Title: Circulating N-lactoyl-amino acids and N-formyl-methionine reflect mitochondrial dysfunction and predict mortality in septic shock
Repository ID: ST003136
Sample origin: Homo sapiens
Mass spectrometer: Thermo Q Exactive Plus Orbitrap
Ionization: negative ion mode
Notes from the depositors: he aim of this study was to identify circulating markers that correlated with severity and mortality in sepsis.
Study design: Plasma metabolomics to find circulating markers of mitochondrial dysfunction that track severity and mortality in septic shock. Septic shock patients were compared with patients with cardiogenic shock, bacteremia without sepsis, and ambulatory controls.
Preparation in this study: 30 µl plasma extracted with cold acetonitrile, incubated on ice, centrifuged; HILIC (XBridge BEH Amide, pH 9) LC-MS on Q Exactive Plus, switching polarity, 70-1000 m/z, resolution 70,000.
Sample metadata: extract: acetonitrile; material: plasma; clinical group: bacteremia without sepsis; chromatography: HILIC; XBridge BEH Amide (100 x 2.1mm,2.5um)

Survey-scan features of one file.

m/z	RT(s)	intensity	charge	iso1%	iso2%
77.970	156	4.9e4	-	-	-
343.167	156	4.9e4	-	-	-
270.618	156	4.8e4	-	-	-
154.051	156	4.3e4	-	-	-
156.999	156	4.3e4	-	-	-
337.669	156	4.3e4	-	-	-
314.143	156	4.2e4	-	-	-
311.071	156	4.0e4	-	-	-
126.020	156	4.0e4	-	-	-
214.094	156	3.9e4	-	-	-
122.968	156	3.9e4	-	-	-
142.996	156	3.9e4	-	-	-
84.021	156	3.8e4	-	-	-
175.051	156	3.8e4	-	-	-
241.217	156	3.7e4	-	-	-
127.076	156	3.7e4	-	-	-
81.991	156	3.4e4	-	-	-
192.958	156	3.3e4	-	-	-
227.005	156	3.2e4	-	-	-
109.029	156	3.2e4	-	-	-
448.307	157	7.2e5	1	28	4
204.971	157	2.3e5	-	-	-
112.004	157	2.2e5	-	-	-
293.176	157	2.2e5	1	28	-
514.284	157	2.1e5	1	28	-
159.066	157	1.6e5	-	-	-
182.032	157	1.5e5	-	-	-
289.617	157	1.5e5	2	51	-
356.175	157	1.2e5	2	39	-
335.152	157	1.2e5	2	30	-
188.939	157	1.1e5	-	-	-
161.082	157	1.1e5	-	-	-
164.978	157	1.1e5	-	-	-
173.082	157	1.0e5	-	-	-
157.050	157	9.3e4	-	-	-
90.047	157	9.1e4	-	-	-
139.051	157	8.7e4	-	-	-
270.943	157	7.8e4	-	-	-
261.613	157	7.4e4	-	-	-
228.932	157	6.7e4	-	-	-
658.335	157	6.4e4	-	-	-
425.231	157	6.0e4	-	-	-
90.023	157	5.9e4	-	-	-
89.990	157	5.8e4	-	-	-
112.040	157	5.5e4	-	-	-
358.173	157	4.9e4	-	-	-
275.612	157	4.8e4	-	-	-
155.947	157	4.8e4	-	-	-
286.917	157	4.0e4	-	-	-
220.887	157	3.8e4	-	-	-
180.952	157	3.8e4	-	-	-
430.114	158	2.2e5	1	23	-
367.103	158	1.8e5	-	-	-
165.092	158	1.5e5	-	-	-
117.050	158	1.3e5	-	-	-
154.062	158	1.3e5	-	-	-
100.986	158	1.1e5	-	-	-
362.157	158	1.1e5	2	55	-
214.145	158	1.0e5	-	-	-
89.043	158	8.9e4	-	-	-
189.113	158	8.4e4	-	-	-
115.944	158	8.2e4	-	-	-
199.007	158	7.5e4	-	-	-
194.068	158	7.5e4	-	-	-
166.051	158	6.6e4	-	-	-
100.988	158	6.4e4	-	-	-
445.227	158	6.4e4	-	-	-
243.082	158	6.4e4	-	-	-
245.093	158	6.1e4	-	-	-
301.121	158	6.1e4	-	-	-
241.119	158	5.8e4	-	-	-
285.207	158	5.6e4	-	-	-
159.009	158	5.5e4	-	-	-
117.049	158	5.5e4	-	-	-
244.906	158	5.2e4	-	-	-
162.960	158	5.2e4	-	-	-
121.033	158	5.1e4	-	-	-
170.082	158	4.8e4	-	-	-
161.056	158	4.5e4	-	-	-
164.002	158	4.4e4	-	-	-
114.056	158	4.1e4	-	-	-
158.046	158	4.1e4	-	-	-
176.035	158	4.0e4	-	-	-
242.104	158	3.9e4	-	-	-
122.976	158	3.8e4	-	-	-
351.667	158	3.5e4	-	-	-
297.171	158	3.3e4	-	-	-
162.023	158	3.1e4	-	-	-
446.291	158	2.9e4	-	-	-
118.041	159	5.1e5	-	-	-
131.035	159	4.5e5	-	-	-
137.036	159	2.6e5	-	-	-
136.052	159	2.3e5	-	-	-
216.034	159	2.1e5	-	-	-
570.341	159	1.8e5	1	35	-
183.061	159	1.2e5	-	-	-
74.024	159	1.0e5	-	-	-
171.066	159	9.2e4	-	-	-
165.078	159	7.7e4	-	-	-
105.038	159	5.8e4	-	-	-
214.955	159	5.4e4	-	-	-
323.019	159	4.7e4	-	-	-
135.030	159	3.7e4	-	-	-
484.237	159	3.7e4	-	-	-
306.102	159	3.4e4	-	-	-
310.935	159	2.9e4	-	-	-
190.994	161	2.1e5	-	-	-
197.032	161	1.3e5	-	-	-
71.050	161	1.2e5	-	-	-
337.168	161	1.1e5	-	-	-
194.004	161	1.1e5	-	-	-
87.000	161	8.6e4	-	-	-
105.019	161	7.2e4	-	-	-
210.044	161	7.1e4	-	-	-
268.067	161	6.0e4	-	-	-
151.993	161	5.8e4	-	-	-
87.015	161	5.2e4	-	-	-
99.926	161	4.5e4	-	-	-
87.003	161	4.5e4	-	-	-
233.104	161	4.1e4	-	-	-
102.038	161	3.6e4	-	-	-
108.030	161	3.5e4	-	-	-
219.037	162	6.2e5	-	-	-
221.035	162	1.8e5	-	-	-
265.057	162	1.1e5	-	-	-
271.077	162	6.6e4	-	-	-
151.997	162	6.5e4	-	-	-
99.045	162	5.0e4	-	-	-
220.046	162	4.8e4	-	-	-
206.968	162	4.7e4	-	-	-
204.978	162	4.0e4	-	-	-
816.576	162	3.4e4	-	-	-
96.970	163	2.7e5	-	-	-
130.011	163	1.2e5	-	-	-
86.982	163	1.1e5	-	-	-
87.020	163	6.3e4	-	-	-
225.009	163	4.7e4	-	-	-
122.025	163	4.3e4	-	-	-
307.005	163	3.8e4	-	-	-
274.087	163	3.6e4	-	-	-
184.986	163	3.4e4	-	-	-
170.991	163	3.2e4	-	-	-
300.992	163	3.1e4	-	-	-
127.001	164	2.5e5	-	-	-
203.027	164	2.0e5	-	-	-
218.989	164	1.5e5	-	-	-
209.068	164	1.3e5	1	23	-
98.967	164	9.2e4	-	-	-
215.990	164	6.8e4	-	-	-
166.027	164	5.1e4	-	-	-
205.039	164	4.6e4	-	-	-
251.078	164	3.9e4	-	-	-
369.155	164	3.6e4	-	-	-
282.020	164	3.6e4	-	-	-
110.036	166	3.1e5	-	-	-
227.087	166	2.2e5	-	-	-
126.031	166	2.0e5	-	-	-
167.066	166	2.0e5	-	-	-
203.042	166	1.7e5	-	-	-
86.970	166	1.6e5	-	-	-
205.035	166	1.6e5	-	-	-
117.013	166	7.7e4	-	-	-
90.010	166	6.7e4	-	-	-
317.099	166	6.0e4	-	-	-
117.063	166	5.0e4	-	-	-
136.892	166	3.7e4	-	-	-
143.916	166	3.5e4	-	-	-
293.055	167	7.8e5	1	10	31
161.046	167	7.0e5	1	7	-
221.067	167	6.6e5	1	7	-
197.022	167	5.4e5	1	6	30
257.078	167	5.1e5	1	11	-
125.036	167	2.3e5	-	-	-
87.012	167	1.9e5	-	-	-
349.202	167	6.3e4	-	-	-
346.089	167	5.2e4	-	-	-
224.041	167	5.1e4	-	-	-
405.265	167	4.8e4	-	-	-
119.062	167	4.4e4	-	-	-
211.056	167	4.3e4	-	-	-
362.084	167	3.5e4	-	-	-
289.221	167	3.2e4	-	-	-
230.025	167	2.9e4	-	-	-
200.017	168	6.4e5	1	4	-
143.108	168	6.1e5	1	9	-
320.074	168	2.0e5	-	-	-
442.122	168	1.3e5	-	-	-
281.089	168	4.8e4	-	-	-
237.973	168	4.4e4	-	-	-
204.051	168	3.9e4	-	-	-
207.051	168	3.3e4	-	-	-
348.104	168	3.2e4	-	-	-
128.035	169	2.1e5	-	-	-
196.048	169	1.4e5	-	-	-
249.062	169	9.3e4	-	-	-
349.242	169	5.2e4	-	-	-
252.072	169	5.0e4	-	-	-
155.007	169	3.9e4	-	-	-
199.038	169	3.4e4	-	-	-
279.109	169	3.2e4	-	-	-
197.007	171	6.0e5	1	9	-
90.022	171	1.0e5	-	-	-
159.077	171	8.4e4	-	-	-
228.028	171	7.8e4	-	-	-
345.095	171	5.0e4	-	-	-
119.068	171	4.5e4	-	-	-
120.057	171	4.1e4	-	-	-
234.048	171	4.1e4	-	-	-
163.061	171	3.7e4	-	-	-
195.054	171	3.6e4	-	-	-
553.326	171	3.4e4	-	-	-
212.129	171	3.0e4	-	-	-
117.051	172	1.9e5	-	-	-
117.052	172	1.5e5	-	-	-
227.054	172	1.5e5	-	-	-
144.967	172	1.1e5	-	-	-
269.014	172	6.7e4	-	-	-
310.015	172	5.9e4	-	-	-
206.018	172	4.5e4	-	-	-
145.025	172	3.2e4	-	-	-
169.012	173	4.0e5	-	-	-
221.999	173	1.5e5	-	-	-
117.098	173	8.7e4	-	-	-
147.977	173	6.7e4	-	-	-
229.002	173	5.5e4	-	-	-
234.963	173	4.8e4	-	-	-
171.986	173	4.1e4	-	-	-
166.949	173	3.6e4	-	-	-
135.020	173	3.5e4	-	-	-
117.064	173	3.0e4	-	-	-
99.009	174	3.3e5	-	-	-
119.060	174	2.0e5	-	-	-
302.042	174	1.6e5	-	-	-
146.966	174	1.3e5	-	-	-
300.039	174	7.8e4	-	-	-
230.064	174	7.0e4	-	-	-
212.981	174	6.9e4	-	-	-
101.981	174	4.7e4	-	-	-
200.033	174	3.4e4	-	-	-
363.667	174	3.1e4	-	-	-
364.086	176	2.9e5	1	22	-
172.022	176	2.2e5	-	-	-
186.041	176	2.0e5	1	9	-
87.012	176	1.5e5	-	-	-
87.013	176	7.2e4	-	-	-
132.020	176	4.6e4	-	-	-
180.926	176	3.9e4	-	-	-
328.985	176	3.5e4	-	-	-
301.121	176	3.4e4	-	-	-
178.062	176	3.1e4	-	-	-
117.070	177	5.7e4	-	-	-
155.071	177	5.3e4	-	-	-
217.089	177	5.1e4	-	-	-
143.021	177	3.9e4	-	-	-
117.042	177	3.7e4	-	-	-
369.080	177	3.1e4	-	-	-
151.061	178	3.0e5	-	-	-
468.273	178	4.2e4	-	-	-
212.004	178	3.3e4	-	-	-
199.059	180	1.3e5	-	-	-
320.066	180	5.9e4	-	-	-
133.051	180	5.8e4	-	-	-
326.032	180	3.5e4	-	-	-
366.092	180	3.4e4	-	-	-
284.089	181	2.9e5	1	14	-
134.047	181	8.8e4	-	-	-
300.016	181	4.6e4	-	-	-
135.056	181	3.9e4	-	-	-
216.044	181	3.6e4	-	-	-
117.099	181	3.1e4	-	-	-
147.066	182	3.1e5	-	-	-
341.110	182	9.0e4	-	-	-
152.047	182	4.6e4	-	-	-
298.037	182	3.6e4	-	-	-
223.020	182	3.2e4	-	-	-
370.135	182	3.1e4	-	-	-
177.040	183	3.7e5	-	-	-
301.011	183	1.3e5	-	-	-
111.009	183	1.2e5	-	-	-
256.026	183	7.0e4	-	-	-
179.046	183	6.9e4	-	-	-
236.000	183	5.9e4	-	-	-
173.039	183	5.4e4	-	-	-
321.998	183	4.1e4	-	-	-
386.068	183	4.0e4	-	-	-
362.084	183	3.8e4	-	-	-
187.007	183	3.7e4	-	-	-
240.036	183	3.5e4	-	-	-
455.057	183	3.4e4	-	-	-
124.002	185	2.6e5	-	-	-
136.076	185	6.8e4	-	-	-
222.937	185	5.3e4	-	-	-
213.002	185	4.9e4	-	-	-
79.957	185	4.0e4	-	-	-
157.013	186	2.0e5	-	-	-
460.104	186	1.4e5	-	-	-
135.012	186	3.7e4	-	-	-
306.058	187	5.2e5	-	-	-
111.020	187	5.1e5	-	-	-
192.990	187	2.0e5	-	-	-
428.106	187	1.8e5	-	-	-
435.089	187	1.3e5	-	-	-
74.962	187	8.6e4	-	-	-
194.987	187	6.0e4	-	-	-
130.041	187	3.6e4	-	-	-
273.993	188	4.1e5	1	9	31
97.041	188	2.1e5	-	-	-
119.947	188	2.0e5	-	-	-
331.951	188	9.7e4	-	-	-
195.087	188	9.2e4	-	-	-
425.121	188	8.6e4	-	-	-
135.066	188	8.0e4	-	-	-
121.944	188	6.0e4	-	-	-
239.009	188	5.1e4	-	-	-
250.949	190	4.7e5	-	-	-
117.019	190	4.6e5	-	-	-
269.151	190	3.9e5	-	-	-
290.919	190	3.8e5	-	-	-
252.946	190	2.4e5	-	-	-
197.808	190	2.3e5	-	-	-
195.811	190	1.9e5	-	-	-
201.027	190	1.8e5	-	-	-
199.805	190	1.3e5	-	-	-
317.066	190	1.3e5	-	-	-
158.021	190	1.3e5	-	-	-
282.778	190	1.3e5	-	-	-
115.015	190	1.0e5	-	-	-
224.819	190	9.8e4	-	-	-
337.041	190	9.6e4	-	-	-
320.066	190	6.9e4	-	-	-
422.045	190	6.4e4	-	-	-
304.897	190	5.5e4	-	-	-
300.749	190	5.3e4	-	-	-
657.331	190	4.8e4	-	-	-
197.022	190	4.8e4	-	-	-
289.966	190	4.3e4	-	-	-
188.035	191	8.8e5	1	10	-
108.902	191	6.2e5	-	-	-
210.842	191	4.1e5	-	-	-
154.881	191	3.8e5	-	-	-
303.083	191	2.1e5	-	-	-
263.122	191	2.0e5	-	-	-
430.114	191	1.9e5	-	-	-
92.026	191	1.9e5	-	-	-
144.045	191	1.8e5	-	-	-
167.837	191	1.6e5	-	-	-
279.195	191	1.4e5	-	-	-
136.028	191	1.3e5	-	-	-
200.056	191	1.3e5	-	-	-
202.072	191	1.3e5	-	-	-
168.858	191	1.3e5	-	-	-
147.030	191	1.2e5	-	-	-
197.068	191	1.2e5	-	-	-
158.871	191	1.2e5	-	-	-
137.892	191	1.0e5	-	-	-
220.065	191	1.0e5	-	-	-
311.070	191	9.7e4	-	-	-
204.030	191	8.4e4	-	-	-
160.868	191	8.0e4	-	-	-
171.832	191	6.7e4	-	-	-
199.011	191	6.4e4	-	-	-
466.091	191	5.8e4	-	-	-
180.042	191	5.5e4	-	-	-
156.043	191	5.0e4	-	-	-
156.878	191	4.9e4	-	-	-
243.171	191	3.9e4	-	-	-
117.019	192	6.9e5	1	6	-
280.037	192	4.7e5	-	-	-
135.895	192	3.3e5	-	-	-
208.845	192	3.1e5	-	-	-
210.932	192	3.1e5	-	-	-
110.025	192	2.6e5	-	-	-
149.987	192	2.3e5	-	-	-
149.045	192	1.9e5	-	-	-
236.057	192	1.6e5	-	-	-
182.032	192	1.6e5	-	-	-
282.033	192	1.4e5	-	-	-
166.861	192	1.3e5	-	-	-
175.025	192	1.2e5	-	-	-
159.030	192	1.2e5	-	-	-
271.041	192	1.2e5	-	-	-
152.035	192	9.5e4	-	-	-
373.102	192	6.3e4	-	-	-
140.035	192	6.1e4	-	-	-
232.976	192	5.8e4	-	-	-
625.359	192	5.3e4	-	-	-
70.261	192	5.3e4	-	-	-
442.677	192	5.2e4	-	-	-
442.142	192	5.0e4	-	-	-
346.728	192	4.8e4	-	-	-
311.078	192	4.5e4	-	-	-
294.179	192	4.4e4	-	-	-
83.014	192	4.3e4	-	-	-
314.084	192	3.8e4	-	-	-
136.892	193	8.9e5	-	-	-
268.801	193	6.2e5	-	-	-
294.993	193	5.4e5	-	-	-
328.162	193	5.3e5	2	37	-
85.030	193	4.8e5	-	-	-
315.042	193	4.6e5	1	13	-
